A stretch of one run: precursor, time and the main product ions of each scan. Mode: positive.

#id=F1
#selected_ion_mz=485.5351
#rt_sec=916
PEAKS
295.1871; 0.062
405.3045; 0.104
423.3223; 0.323
424.3273; 0.091
425.2969; 0.119
427.3209; 0.070
428.3172; 0.077
442.2704; 0.065
445.3297; 0.183
446.3340; 0.116
463.3406; 1.000
464.3441; 0.252
465.3480; 0.066
467.3091; 0.146

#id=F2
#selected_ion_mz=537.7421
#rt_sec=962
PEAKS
181.1610; 0.049
195.1763; 0.096
233.2258; 0.377
234.2292; 0.115
251.2370; 1.000
252.2412; 0.133
269.2472; 0.345
373.2723; 0.047
501.4625; 0.128
502.4630; 0.055
520.4688; 0.049

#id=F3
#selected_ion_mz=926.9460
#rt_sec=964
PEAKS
285.1530; 0.265
373.2719; 0.406
470.2914; 0.357
610.3353; 0.779
628.3423; 0.819
629.3451; 0.325
674.5065; 0.325
688.5294; 0.486
689.5318; 0.269
812.4706; 0.490
891.5629; 0.261
898.5055; 0.281
908.5679; 1.000
909.5698; 0.586

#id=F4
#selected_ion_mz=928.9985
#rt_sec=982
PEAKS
456.3091; 0.115
550.3170; 0.099
552.3264; 0.103
568.3287; 0.104
570.3418; 0.182
586.3347; 0.175
660.5240; 0.208
729.5519; 0.106
786.4862; 0.120
892.5704; 0.224
893.5754; 0.174
910.5817; 1.000
911.5852; 0.623
912.5875; 0.204

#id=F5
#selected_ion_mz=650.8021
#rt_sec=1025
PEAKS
268.2631; 0.069
383.2528; 0.042
509.4914; 1.000
510.4937; 0.371
511.4984; 0.101

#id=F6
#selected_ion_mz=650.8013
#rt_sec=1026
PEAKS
267.2687; 0.039
268.2625; 0.104
285.2775; 0.040
383.2544; 0.051
509.4916; 1.000
510.4944; 0.457
511.4993; 0.086

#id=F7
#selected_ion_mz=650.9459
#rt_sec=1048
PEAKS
267.2660; 0.038
268.2628; 0.093
269.2679; 0.041
509.4920; 1.000
510.4953; 0.467
511.4971; 0.103

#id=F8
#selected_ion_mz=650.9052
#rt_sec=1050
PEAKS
225.2205; 0.038
268.2627; 0.078
383.2562; 0.042
509.4912; 1.000
510.4951; 0.340
511.4981; 0.105

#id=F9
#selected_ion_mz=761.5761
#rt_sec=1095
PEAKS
300.2679; 0.150
318.2754; 0.168
552.5124; 0.142
570.5234; 0.664
571.5258; 0.317
572.5358; 0.101
588.5325; 1.000
589.5347; 0.403
590.5379; 0.123
602.5169; 0.160
620.5231; 0.155
650.5113; 0.108
660.5301; 0.137
713.5558; 0.142

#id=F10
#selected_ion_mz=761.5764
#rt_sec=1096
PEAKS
413.2690; 0.117
552.5098; 0.093
553.5174; 0.105
570.5205; 0.827
571.5255; 0.434
584.5368; 0.125
588.5321; 1.000
589.5362; 0.325
590.5432; 0.112
602.5131; 0.153
620.5224; 0.199
621.5265; 0.108
650.5118; 0.163
660.5316; 0.105

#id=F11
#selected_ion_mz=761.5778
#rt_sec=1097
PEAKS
221.1879; 0.085
283.2414; 0.080
552.5089; 0.159
553.5176; 0.081
570.5223; 0.611
571.5289; 0.377
588.5333; 1.000
589.5380; 0.360
590.5374; 0.144
602.5109; 0.118
620.5192; 0.113
650.5087; 0.106
711.5421; 0.081
714.5635; 0.077

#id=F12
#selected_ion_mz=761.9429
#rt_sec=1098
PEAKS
318.2772; 0.093
552.5110; 0.175
553.5057; 0.120
570.5238; 0.949
571.5259; 0.394
572.5265; 0.144
588.5320; 1.000
589.5372; 0.497
590.5421; 0.115
602.5082; 0.116
602.5522; 0.101
620.5190; 0.095
650.5048; 0.093
711.5428; 0.105

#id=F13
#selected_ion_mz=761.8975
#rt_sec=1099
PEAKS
318.2781; 0.127
552.5104; 0.191
570.5220; 0.801
571.5259; 0.432
572.5301; 0.156
588.5324; 1.000
589.5359; 0.596
590.5419; 0.106
602.5084; 0.085
602.5463; 0.071
620.5256; 0.113
622.5195; 0.095
660.5353; 0.085
713.5536; 0.073

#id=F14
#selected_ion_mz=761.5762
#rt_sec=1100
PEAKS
318.2792; 0.180
552.5132; 0.115
553.5161; 0.128
570.5232; 0.935
571.5253; 0.400
586.5184; 0.090
588.5334; 1.000
589.5368; 0.573
602.5168; 0.100
620.5248; 0.106
622.5172; 0.123
650.5116; 0.096
660.5313; 0.129
761.5759; 0.102

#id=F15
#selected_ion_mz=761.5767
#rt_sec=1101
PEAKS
318.2797; 0.167
552.5109; 0.109
570.5216; 0.822
571.5280; 0.364
572.5296; 0.149
586.5183; 0.096
588.5339; 1.000
589.5361; 0.355
590.5441; 0.108
602.5109; 0.086
620.5237; 0.109
622.5124; 0.149
660.5309; 0.183
711.5370; 0.109

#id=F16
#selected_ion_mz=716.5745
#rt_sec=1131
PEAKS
304.2989; 0.267
348.3250; 0.337
349.3281; 0.151
554.5281; 0.185
555.5323; 0.258
556.5426; 0.429
557.5490; 0.179
572.5368; 0.656
573.5424; 0.417
574.5530; 1.000
575.5554; 0.293
577.5537; 0.152
622.5144; 0.223
648.5286; 0.148

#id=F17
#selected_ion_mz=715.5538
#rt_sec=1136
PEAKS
302.2834; 0.188
304.2997; 0.303
305.3024; 0.165
348.3232; 0.448
554.5274; 0.280
555.5327; 0.222
556.5422; 0.482
557.5469; 0.177
572.5386; 0.889
573.5397; 0.357
574.5532; 1.000
575.5031; 0.237
575.5593; 0.300
622.5148; 0.211

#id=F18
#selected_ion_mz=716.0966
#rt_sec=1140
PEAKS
304.3004; 0.429
348.3246; 0.172
349.3283; 0.180
554.5298; 0.266
555.5326; 0.191
556.5433; 0.454
557.5466; 0.184
572.5383; 0.669
573.5402; 0.309
574.5526; 1.000
575.5037; 0.590
575.5573; 0.330
576.5053; 0.230
622.5139; 0.170

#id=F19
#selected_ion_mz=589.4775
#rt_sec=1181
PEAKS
207.2124; 0.051
306.2798; 0.068
320.2926; 0.049
366.3395; 0.048
377.3134; 0.071
587.4633; 0.098
589.4777; 1.000

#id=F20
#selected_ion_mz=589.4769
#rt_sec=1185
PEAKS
285.2581; 0.112
302.2840; 0.135
306.2787; 0.081
320.2957; 0.078
323.3047; 0.062
377.3176; 0.103
554.5268; 0.058
561.5313; 0.058
563.4997; 0.081
572.5347; 0.057
573.5339; 0.065
574.5405; 0.066
587.4619; 0.148
589.4773; 1.000

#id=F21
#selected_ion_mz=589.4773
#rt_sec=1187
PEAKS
212.9435; 0.053
270.2786; 0.058
285.2575; 0.125
302.2827; 0.111
320.2950; 0.072
337.3167; 0.038
366.3348; 0.037
549.4887; 0.057
556.7866; 0.048
572.5402; 0.065
573.5324; 0.056
587.4184; 0.053
587.4644; 0.100
589.4780; 1.000

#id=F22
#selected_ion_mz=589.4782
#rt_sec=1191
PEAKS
285.2593; 0.052
302.2849; 0.090
303.2670; 0.056
303.2892; 0.052
304.3005; 0.051
587.4606; 0.193
589.4761; 1.000

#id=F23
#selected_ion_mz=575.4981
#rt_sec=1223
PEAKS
296.2947; 0.044
304.3012; 0.073
306.2784; 0.124
308.2982; 0.058
322.3132; 0.043
323.3065; 0.041
377.3207; 0.054
561.5309; 0.061
575.4996; 1.000

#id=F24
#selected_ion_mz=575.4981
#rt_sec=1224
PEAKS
304.3001; 0.058
306.2773; 0.031
325.3199; 0.038
529.4206; 0.068
535.5035; 0.032
561.5348; 0.043
573.4820; 0.034
573.5268; 0.038
575.5000; 1.000

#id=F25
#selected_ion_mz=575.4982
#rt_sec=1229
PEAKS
325.3225; 0.032
377.3176; 0.055
507.4420; 0.053
529.4259; 0.160
552.4934; 0.053
553.4989; 0.039
573.4805; 0.066
575.4987; 1.000

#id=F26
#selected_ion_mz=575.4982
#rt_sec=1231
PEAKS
308.2931; 0.049
377.3193; 0.047
529.4208; 0.088
538.1614; 0.057
552.4950; 0.061
573.4821; 0.178
575.4995; 1.000

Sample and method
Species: Sorangium cellulosum
Acquired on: maXis 4G
This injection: strain: So ceGT47; medium: P medium; extract: culture extract; method: SPL-MS2
Data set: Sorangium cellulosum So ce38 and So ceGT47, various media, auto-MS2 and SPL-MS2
